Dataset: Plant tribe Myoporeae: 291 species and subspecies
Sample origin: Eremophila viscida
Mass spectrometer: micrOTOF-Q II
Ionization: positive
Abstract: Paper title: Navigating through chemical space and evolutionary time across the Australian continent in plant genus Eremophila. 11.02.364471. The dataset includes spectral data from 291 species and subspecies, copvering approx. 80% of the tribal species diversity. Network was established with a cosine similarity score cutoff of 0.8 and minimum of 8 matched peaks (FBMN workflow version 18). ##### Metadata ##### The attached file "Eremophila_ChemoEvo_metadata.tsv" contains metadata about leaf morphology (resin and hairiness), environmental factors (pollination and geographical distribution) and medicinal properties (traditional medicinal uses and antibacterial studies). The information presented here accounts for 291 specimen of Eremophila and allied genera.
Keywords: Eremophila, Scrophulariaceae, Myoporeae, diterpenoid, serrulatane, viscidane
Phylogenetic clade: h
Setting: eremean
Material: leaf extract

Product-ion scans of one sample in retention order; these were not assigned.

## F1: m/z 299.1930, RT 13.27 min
{"MZ": [81.0700, 91.0531, 93.0693, 95.0847, 97.0634, 105.0699, 107.0853, 109.1016, 119.0851, 131.0837, 133.1007, 145.1009, 147.1155, 157.1001, 159.1144, 161.0964, 213.1622, 253.1949], "y": [78, 51, 69, 54, 64, 77, 55, 55, 46, 87, 100, 99, 51, 44, 58, 63, 70, 52]}

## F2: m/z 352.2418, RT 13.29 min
{"MZ": [81.0708, 95.0842, 97.0646, 105.0705, 109.1015, 119.0842, 131.0847, 133.1010, 145.1016, 147.1166, 159.1158, 175.1452, 187.1483, 197.1329, 213.1640, 253.1950, 271.2057, 299.2000], "y": [23, 29, 29, 47, 38, 20, 31, 22, 36, 19, 26, 21, 25, 29, 40, 62, 80, 100]}

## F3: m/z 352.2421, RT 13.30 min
{"MZ": [81.0688, 95.0846, 97.0633, 105.0695, 109.1006, 131.0853, 145.1011, 147.1166, 159.1173, 175.1469, 187.1489, 197.1325, 213.1639, 243.2093, 253.1951, 271.2061, 299.2006, 300.2037], "y": [23, 31, 26, 59, 34, 34, 30, 27, 24, 25, 30, 18, 35, 21, 58, 75, 100, 18]}

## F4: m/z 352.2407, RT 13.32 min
{"MZ": [81.0691, 95.0847, 97.0643, 105.0692, 107.0833, 109.1010, 131.0856, 133.1025, 145.0997, 147.1165, 159.1156, 187.1477, 197.1332, 213.1641, 253.1936, 271.2064, 299.2008, 300.2025], "y": [26, 30, 25, 55, 22, 28, 23, 19, 38, 22, 19, 25, 16, 34, 54, 63, 100, 22]}

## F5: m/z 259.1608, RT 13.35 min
{"MZ": [79.0543, 81.0720, 91.0527, 105.0684, 109.0995, 119.0878, 131.0864, 143.0815, 145.1028, 147.1129, 157.0994, 159.1140, 171.1174, 185.1309, 213.1644, 214.1642, 241.1574, 259.1648], "y": [7, 10, 13, 13, 8, 11, 16, 8, 14, 10, 17, 26, 12, 8, 100, 9, 12, 13]}

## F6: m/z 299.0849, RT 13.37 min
{"MZ": [67.0536, 81.0699, 91.0538, 93.0715, 95.0481, 95.0858, 97.0647, 105.0711, 107.0847, 109.0992, 119.0857, 131.0849, 133.1015, 145.1023, 147.1148, 159.1166, 187.1470, 213.1633], "y": [42, 49, 44, 44, 39, 64, 48, 48, 51, 51, 45, 63, 39, 100, 47, 40, 36, 45]}

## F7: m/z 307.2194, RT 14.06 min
{"MZ": [81.0694, 91.0553, 95.0828, 109.1034, 119.0460, 123.0429, 123.1147, 124.0458, 137.0595, 138.0628, 145.0662, 147.1181, 159.0823, 163.0764, 175.0681, 177.0893, 178.1065, 191.1054], "y": [11, 8, 9, 10, 8, 34, 7, 9, 89, 7, 12, 6, 17, 25, 6, 100, 8, 15]}

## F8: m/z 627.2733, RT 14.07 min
{"MZ": [291.1734, 337.2839, 567.2757, 627.2819], "y": [5, 4, 5, 100]}

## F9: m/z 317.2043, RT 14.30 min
{"MZ": [81.0675, 95.0840, 105.0704, 107.0839, 109.1002, 119.0862, 121.1012, 133.0997, 135.0816, 147.0798, 147.1154, 157.1045, 159.1142, 161.1317, 162.1343, 175.1126, 189.1280, 301.2133], "y": [45, 27, 39, 34, 19, 52, 26, 23, 26, 20, 22, 20, 19, 100, 19, 18, 26, 25]}

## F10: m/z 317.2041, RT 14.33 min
{"MZ": [69.0703, 81.0683, 91.0518, 93.0714, 95.0815, 105.0684, 109.1005, 119.0871, 121.0996, 123.0791, 135.0776, 147.1144, 159.1145, 161.1318, 175.1090, 189.1306, 199.1468, 301.2175], "y": [20, 20, 11, 17, 13, 43, 12, 21, 25, 12, 11, 16, 11, 100, 13, 18, 12, 17]}

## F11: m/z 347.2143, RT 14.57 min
{"MZ": [91.0528, 93.0688, 95.0855, 105.0694, 107.0838, 131.0867, 133.1005, 145.1015, 147.1154, 159.1164, 173.1339, 175.1463, 185.1302, 187.1463, 199.1458, 213.1650, 241.1931, 269.1912], "y": [24, 26, 100, 49, 27, 31, 29, 31, 62, 36, 27, 27, 25, 24, 34, 38, 74, 27]}

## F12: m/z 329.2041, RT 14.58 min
{"MZ": [81.0707, 91.0528, 93.0698, 95.0858, 105.0708, 107.0835, 119.0833, 131.0853, 133.0997, 145.1017, 147.1169, 159.1159, 171.1174, 199.1463, 213.1656, 217.1588, 241.1926, 269.1865], "y": [31, 37, 28, 100, 61, 42, 35, 44, 46, 68, 46, 28, 34, 32, 32, 31, 50, 41]}

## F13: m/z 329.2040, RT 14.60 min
{"MZ": [81.0679, 93.0692, 95.0493, 95.0855, 105.0689, 107.0834, 119.0842, 131.0858, 133.1006, 145.0999, 147.1148, 157.0995, 159.1158, 199.1482, 213.1624, 217.1598, 241.1915, 269.1884], "y": [30, 45, 33, 100, 68, 35, 46, 32, 38, 55, 50, 33, 44, 38, 33, 28, 51, 29]}

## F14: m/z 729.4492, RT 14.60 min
{"MZ": [241.1986, 269.1890, 297.1829, 301.2175, 302.2160, 315.1949, 329.2114, 330.2135, 331.2164, 347.2218, 348.2230, 365.2292], "y": [5, 6, 8, 11, 5, 10, 100, 29, 3, 79, 16, 6]}

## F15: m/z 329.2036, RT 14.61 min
{"MZ": [81.0692, 93.0698, 95.0494, 95.0852, 105.0697, 107.0847, 119.0862, 121.1014, 131.0863, 133.1006, 145.1014, 147.1157, 159.1166, 187.1467, 199.1479, 213.1604, 217.1591, 241.1933], "y": [30, 53, 32, 100, 74, 34, 32, 34, 41, 49, 60, 50, 36, 30, 35, 29, 29, 57]}

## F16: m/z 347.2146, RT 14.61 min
{"MZ": [93.0692, 95.0489, 95.0859, 105.0695, 109.1007, 119.0867, 121.1016, 133.0996, 145.1010, 147.1152, 157.0988, 159.1165, 171.1163, 175.1476, 213.1617, 241.1953, 269.1889, 297.1833], "y": [34, 25, 100, 70, 29, 36, 25, 35, 50, 40, 24, 38, 26, 33, 48, 69, 46, 39]}

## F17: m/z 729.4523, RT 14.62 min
{"MZ": [95.0844, 241.1907, 269.1929, 297.1847, 301.2164, 302.2180, 315.1985, 329.2109, 330.2115, 347.2229, 348.2244, 349.2304, 365.2289], "y": [4, 5, 5, 6, 12, 4, 6, 100, 25, 63, 18, 3, 5]}

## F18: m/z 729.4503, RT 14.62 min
{"MZ": [241.1942, 269.1913, 297.1866, 301.2153, 302.2210, 315.1955, 329.2108, 330.2148, 331.2141, 347.2214, 348.2255, 365.2324], "y": [5, 6, 3, 12, 4, 5, 100, 23, 3, 57, 14, 5]}

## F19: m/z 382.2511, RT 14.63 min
{"MZ": [95.0854, 105.0704, 109.1017, 131.0869, 145.1024, 147.1160, 159.1163, 205.1202, 213.1638, 241.1934, 242.2017, 269.1898, 297.1837, 298.1894, 301.2145, 311.2039, 315.1961, 329.2109], "y": [98, 30, 22, 22, 27, 28, 44, 22, 55, 100, 25, 94, 90, 21, 66, 23, 37, 78]}

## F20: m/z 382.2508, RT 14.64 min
{"MZ": [95.0854, 105.0687, 109.1006, 145.0981, 147.1166, 159.1159, 163.0735, 163.1089, 203.1046, 205.1177, 213.1633, 241.1947, 269.1893, 297.1834, 301.2161, 311.2042, 315.1950, 329.2141], "y": [78, 36, 23, 30, 26, 47, 19, 23, 19, 20, 73, 85, 85, 100, 71, 18, 27, 71]}

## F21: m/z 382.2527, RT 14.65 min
{"MZ": [95.0859, 105.0697, 131.0849, 145.1005, 147.1140, 159.1161, 163.0737, 213.1642, 241.1979, 251.1843, 269.1905, 270.1912, 297.1869, 298.1846, 301.2151, 315.1957, 329.2112, 330.2115], "y": [84, 39, 22, 25, 26, 41, 24, 74, 100, 24, 87, 23, 95, 27, 75, 38, 84, 36]}

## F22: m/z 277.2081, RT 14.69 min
{"MZ": [67.0521, 69.0696, 71.0463, 79.0531, 81.0694, 91.0530, 93.0698, 94.0740, 105.0714, 107.0849, 109.1011, 121.0989, 123.1089, 133.1022, 135.1149, 136.1170, 147.1171, 149.1386], "y": [21, 14, 11, 73, 25, 20, 100, 11, 12, 45, 11, 26, 7, 11, 38, 8, 9, 9]}

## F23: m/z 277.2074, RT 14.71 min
{"MZ": [67.0530, 69.0700, 77.0404, 79.0530, 80.0561, 81.0695, 91.0536, 93.0695, 94.0715, 95.0835, 105.0703, 107.0863, 119.0844, 121.0998, 133.0969, 135.1174, 143.0830, 149.1302], "y": [19, 13, 9, 90, 10, 33, 18, 100, 10, 22, 16, 52, 17, 39, 14, 39, 9, 12]}

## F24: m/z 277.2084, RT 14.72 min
{"MZ": [67.0529, 69.0734, 77.0391, 79.0537, 80.0581, 81.0700, 83.0886, 91.0563, 93.0706, 95.0859, 105.0677, 107.0846, 109.1021, 119.0842, 120.0914, 121.0991, 135.1173, 149.1334], "y": [25, 11, 15, 66, 8, 30, 8, 19, 100, 18, 10, 38, 11, 14, 8, 35, 24, 16]}

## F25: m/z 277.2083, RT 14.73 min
{"MZ": [67.0540, 69.0691, 79.0541, 80.0541, 81.0684, 91.0538, 93.0700, 94.0737, 95.0864, 105.0702, 107.0859, 109.1015, 119.0873, 121.1029, 123.1163, 133.0998, 135.1165, 149.1289], "y": [25, 12, 57, 5, 25, 24, 100, 9, 26, 15, 42, 14, 10, 33, 7, 7, 23, 10]}

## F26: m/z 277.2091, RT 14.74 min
{"MZ": [67.0541, 69.0701, 79.0540, 80.0576, 81.0685, 83.0855, 91.0529, 93.0703, 95.0899, 105.0689, 107.0863, 109.1069, 119.0866, 121.1011, 133.0997, 135.1159, 147.1146, 149.1345], "y": [20, 6, 66, 7, 26, 11, 29, 100, 9, 15, 30, 6, 7, 22, 6, 25, 6, 9]}

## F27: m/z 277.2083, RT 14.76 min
{"MZ": [67.0532, 69.0685, 77.0376, 79.0529, 81.0689, 83.0873, 91.0545, 93.0696, 94.0727, 95.0860, 105.0713, 107.0876, 109.1008, 119.0874, 121.1002, 133.1000, 135.1169, 147.1160], "y": [27, 10, 15, 82, 33, 6, 32, 100, 8, 22, 18, 47, 12, 14, 50, 10, 30, 6]}

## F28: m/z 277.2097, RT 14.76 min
{"MZ": [67.0539, 69.0701, 77.0406, 79.0536, 81.0696, 83.0832, 91.0537, 93.0704, 94.0721, 95.0854, 105.0692, 107.0844, 109.0995, 119.0836, 121.1008, 133.1051, 135.1170, 149.1312], "y": [19, 7, 7, 69, 36, 7, 28, 100, 11, 26, 17, 46, 16, 18, 41, 9, 23, 11]}

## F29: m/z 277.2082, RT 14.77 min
{"MZ": [69.0702, 77.0387, 79.0542, 80.0566, 81.0702, 83.0833, 91.0542, 93.0702, 94.0748, 95.0830, 97.0968, 105.0704, 107.0860, 109.1013, 119.0857, 121.0998, 133.1000, 135.1167], "y": [14, 19, 100, 7, 25, 13, 22, 92, 11, 23, 7, 21, 43, 9, 16, 44, 9, 25]}

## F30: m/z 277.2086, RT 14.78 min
{"MZ": [67.0532, 69.0716, 77.0355, 79.0536, 81.0685, 82.0726, 83.0855, 91.0555, 93.0691, 94.0746, 95.0841, 105.0697, 107.0858, 109.1041, 121.0998, 131.0822, 135.1148, 149.1290], "y": [18, 10, 11, 68, 23, 10, 9, 22, 100, 11, 22, 21, 37, 13, 47, 10, 39, 8]}
